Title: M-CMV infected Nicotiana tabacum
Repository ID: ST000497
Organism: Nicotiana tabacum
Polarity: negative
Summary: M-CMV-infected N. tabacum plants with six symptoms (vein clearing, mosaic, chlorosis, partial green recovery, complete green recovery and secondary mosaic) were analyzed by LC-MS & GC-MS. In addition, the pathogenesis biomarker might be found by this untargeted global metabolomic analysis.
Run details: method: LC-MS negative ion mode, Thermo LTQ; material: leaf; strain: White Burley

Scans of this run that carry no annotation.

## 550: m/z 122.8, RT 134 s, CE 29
58.7	3
59.6	2
78.0	6
78.9	1
80.0	1
94.9	1
101.9	2
104.7	10
122.8	100

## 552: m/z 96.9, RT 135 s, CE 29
52.7	2
96.7	100

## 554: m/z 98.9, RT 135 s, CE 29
54.7	3
98.6	100

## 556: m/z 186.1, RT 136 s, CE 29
90.8	14
91.9	19
92.9	17
103.0	7
110.6	11
115.1	9
115.9	8
116.8	13
121.9	10
122.9	25
123.9	53
125.0	54
134.7	13
135.6	15
140.8	38
142.0	12
143.0	10
146.0	13
147.0	46
148.0	52
149.0	13
154.0	9
154.8	10
165.9	56
167.0	100
168.1	84
169.0	10
186.0	9

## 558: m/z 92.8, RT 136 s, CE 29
91.9	22
92.9	100

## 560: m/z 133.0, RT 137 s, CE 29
114.9	3
132.9	100

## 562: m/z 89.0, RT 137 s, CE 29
76.0	1
88.7	100

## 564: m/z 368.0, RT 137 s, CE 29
118.8	4
178.9	100
190.9	11
193.0	5
250.8	9
323.1	3
350.2	73

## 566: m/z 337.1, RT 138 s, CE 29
163.0	6
172.9	100

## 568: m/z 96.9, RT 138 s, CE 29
52.7	3
96.7	100

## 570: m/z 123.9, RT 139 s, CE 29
61.6	100
78.9	10
79.6	60
103.8	5
104.8	12
123.8	21

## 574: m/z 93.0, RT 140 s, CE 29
91.7	10
92.7	100

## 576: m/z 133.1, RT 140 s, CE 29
114.9	3
132.9	100

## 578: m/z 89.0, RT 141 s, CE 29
88.0	31
88.8	100

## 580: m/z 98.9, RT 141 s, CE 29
54.7	3
98.6	100

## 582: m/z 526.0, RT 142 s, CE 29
390.2	4
406.1	4
408.1	100
466.0	14
508.1	4

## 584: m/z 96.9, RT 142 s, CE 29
52.7	2
96.6	100

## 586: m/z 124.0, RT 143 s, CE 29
59.7	3
61.8	100
79.6	67
103.9	3
104.9	12
123.8	24

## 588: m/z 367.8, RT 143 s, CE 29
179.0	10
190.9	4
350.1	100

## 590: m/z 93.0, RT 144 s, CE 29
58.9	1
72.9	1
92.8	100

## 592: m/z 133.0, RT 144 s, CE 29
114.8	4
132.9	100

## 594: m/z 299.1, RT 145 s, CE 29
88.8	30
101.0	22
112.8	38
118.8	70
124.8	4
130.7	18
142.9	61
149.0	7
160.9	45
178.8	100

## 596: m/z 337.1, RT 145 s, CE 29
163.0	8
172.9	30
190.9	100

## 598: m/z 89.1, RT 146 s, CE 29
71.0	1
74.9	1
88.8	100

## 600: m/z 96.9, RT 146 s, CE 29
52.8	3
96.7	100

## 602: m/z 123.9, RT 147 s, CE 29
61.7	100
79.0	16
79.8	62
104.8	6
123.8	26

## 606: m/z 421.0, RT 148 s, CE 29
277.1	100

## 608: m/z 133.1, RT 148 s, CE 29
114.9	3
132.9	100

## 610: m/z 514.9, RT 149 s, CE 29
309.2	4
339.1	3
471.0	100

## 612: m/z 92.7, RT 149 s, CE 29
61.8	1
92.8	100

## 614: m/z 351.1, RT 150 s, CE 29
112.9	10
175.0	4
230.8	7
249.0	100
250.0	9
267.1	4
333.1	23
334.1	4

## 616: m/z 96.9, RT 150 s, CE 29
52.7	2
96.7	100

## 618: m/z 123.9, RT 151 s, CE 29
61.8	100
79.6	73
104.9	12
123.9	29

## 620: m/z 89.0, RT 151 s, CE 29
87.9	25
88.8	100

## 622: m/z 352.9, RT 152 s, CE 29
190.9	100

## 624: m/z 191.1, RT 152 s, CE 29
175.9	100
177.0	8
190.9	11

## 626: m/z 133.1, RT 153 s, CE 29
114.7	3
132.9	100

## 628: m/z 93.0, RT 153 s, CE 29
60.9	1
92.8	100

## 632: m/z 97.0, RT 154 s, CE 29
52.7	100

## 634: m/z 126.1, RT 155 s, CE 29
124.9	17
125.9	100

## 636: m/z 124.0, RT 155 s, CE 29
61.8	100
79.7	76
104.0	4
105.0	8
123.8	77

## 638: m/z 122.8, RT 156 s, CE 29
58.7	4
59.9	6
77.9	4
90.6	2
94.9	2
103.9	2
104.8	4
122.9	100

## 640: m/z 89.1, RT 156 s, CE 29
87.9	17
88.8	100

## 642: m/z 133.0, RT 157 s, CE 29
114.8	4
132.9	100

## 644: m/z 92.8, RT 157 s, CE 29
72.9	1
89.9	1
92.8	100

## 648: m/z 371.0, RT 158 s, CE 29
231.0	4
249.0	100
250.0	3
353.2	4

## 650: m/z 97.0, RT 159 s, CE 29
52.8	2
96.7	100

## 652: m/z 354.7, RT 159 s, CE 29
113.9	6
173.9	8
180.9	3
191.0	14
192.2	7
193.0	16
212.9	4
220.1	7
229.3	6
254.0	6
271.2	3
273.0	21
275.3	7
281.3	9
292.2	16
294.4	4
301.1	5
309.9	41
310.9	100
312.8	5
318.8	14
324.0	11
331.9	11
333.0	4
335.6	21
339.1	11
341.1	5

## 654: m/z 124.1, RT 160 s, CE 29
61.7	100
79.0	11
79.7	57
104.7	9
123.9	31

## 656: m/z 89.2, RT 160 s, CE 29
75.9	100

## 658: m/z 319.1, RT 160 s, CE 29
138.0	100
181.9	37
183.1	9
184.0	71
257.1	5
274.9	9
301.0	7
